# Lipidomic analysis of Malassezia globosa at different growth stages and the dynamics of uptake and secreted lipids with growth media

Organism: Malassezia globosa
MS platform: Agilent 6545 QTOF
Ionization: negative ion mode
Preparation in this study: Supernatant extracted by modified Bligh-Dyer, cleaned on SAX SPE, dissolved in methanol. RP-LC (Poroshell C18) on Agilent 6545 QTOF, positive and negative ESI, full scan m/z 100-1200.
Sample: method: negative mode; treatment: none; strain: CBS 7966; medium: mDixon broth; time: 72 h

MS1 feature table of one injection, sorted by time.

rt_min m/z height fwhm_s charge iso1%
24.17 288.112 1.2e3 3 - -
24.17 373.065 1.1e3 5 - -
24.17 685.590 8.9e2 8 - -
24.17 383.318 8.5e2 9 - -
24.18 264.056 1.7e3 5 - -
24.18 289.108 1.3e3 5 - -
24.18 261.004 1.3e3 12 - -
24.18 445.086 1.3e3 3 - -
24.18 305.104 1.1e3 5 - -
24.18 117.000 1.1e3 5 - -
24.18 247.064 1.0e3 2 - -
24.18 755.533 9.4e2 17 1 60
24.18 714.626 9.4e2 11 - -
24.18 1945.454 8.8e2 5 1 83
24.18 608.465 8.4e2 8 - -
24.18 173.061 1.8e3 5 - -
24.18 1985.447 1.4e3 4 - -
24.18 172.064 1.1e3 5 - -
24.18 260.008 1.0e3 4 - -
24.18 161.004 9.0e2 6 - -
24.18 304.107 8.7e2 5 - -
24.18 230.050 8.4e2 4 - -
24.19 1828.428 1.4e3 10 - -
24.19 404.102 1.2e3 4 - -
24.19 276.057 1.1e3 7 - -
24.19 403.106 1.0e3 3 - -
24.19 271.988 8.6e2 4 - -
24.19 203.000 1.4e3 6 - -
24.19 216.055 1.4e3 5 - -
24.19 1529.353 1.2e3 16 - -
24.19 405.098 1.1e3 5 - -
24.19 317.107 1.1e3 5 - -
24.19 335.013 9.8e2 20 - -
24.19 188.060 8.6e2 3 - -
24.20 129.054 1.1e3 2 - -
24.20 146.012 1.0e3 7 - -
24.20 1891.416 8.4e2 4 - -
24.21 104.021 1.7e3 7 - -
24.21 204.017 1.7e3 7 - -
24.21 200.059 1.4e3 6 - -
24.21 299.260 8.4e2 5 - -
24.21 713.622 1.6e3 11 - -
24.21 1605.370 8.9e2 12 - -
24.21 1530.354 8.7e2 6 1 87
24.22 1602.374 1.3e3 32 - -
24.22 510.319 1.2e3 3 - -
24.22 263.058 1.0e3 5 - -
24.22 169.833 9.6e2 5 - -
24.23 157.014 1.4e3 10 - -
24.23 247.062 1.1e3 5 - -
24.23 1606.371 8.5e2 27 - -
24.23 313.182 8.5e2 6 - -
24.23 430.272 1.9e3 14 - -
24.23 477.237 8.5e2 7 - -
24.24 419.323 8.6e2 12 - -
24.24 473.366 9.3e2 14 - -
24.25 460.334 1.8e3 6 - -
24.25 542.303 1.0e3 3 - -
24.26 403.269 1.2e3 4 - -
24.26 471.333 1.0e3 10 - -
24.26 414.327 9.6e2 5 - -
24.26 371.263 1.2e3 2 - -
24.26 203.018 1.1e3 2 - -
24.26 475.316 1.0e3 29 - -
24.26 503.321 9.1e2 7 - -
24.27 456.322 8.9e2 9 - -
24.27 118.900 9.5e2 12 - -
24.28 543.301 8.5e2 5 - -
24.28 399.312 1.8e3 10 1 28
24.28 528.453 1.3e3 9 - -
24.28 510.316 1.0e3 3 - -
24.28 1972.454 8.9e2 10 - -
24.29 418.326 1.8e3 17 - -
24.29 557.362 8.9e2 4 - -
24.29 1527.356 8.9e2 18 - -
24.30 297.154 1.1e3 2 - -
24.31 174.008 9.1e2 7 - -
24.31 257.937 1.0e3 11 - -
24.31 709.648 9.6e2 13 - -
24.31 297.245 8.6e2 10 - -
24.31 1973.486 8.5e2 3 - -
24.32 490.320 1.0e3 7 - -
24.32 543.319 9.4e2 4 - -
24.32 472.387 8.6e2 2 - -
24.32 755.625 1.7e3 10 1 66
24.32 529.320 9.3e2 5 - -
24.32 587.361 8.8e2 13 - -
24.32 1036.994 8.3e2 11 - -
24.33 559.323 1.0e3 3 - -
24.33 412.313 1.7e3 10 - -
24.33 430.305 1.2e3 5 - -
24.34 462.331 1.0e3 17 - -
24.34 1053.887 1.6e3 4 - -
24.34 558.317 9.3e2 8 - -
24.34 747.622 8.7e2 3 - -
24.35 157.015 1.5e3 5 - -
24.35 428.308 1.2e3 10 - -
24.35 769.621 1.2e3 8 - -
24.35 431.301 1.1e3 9 - -
24.35 414.326 1.0e3 5 - -
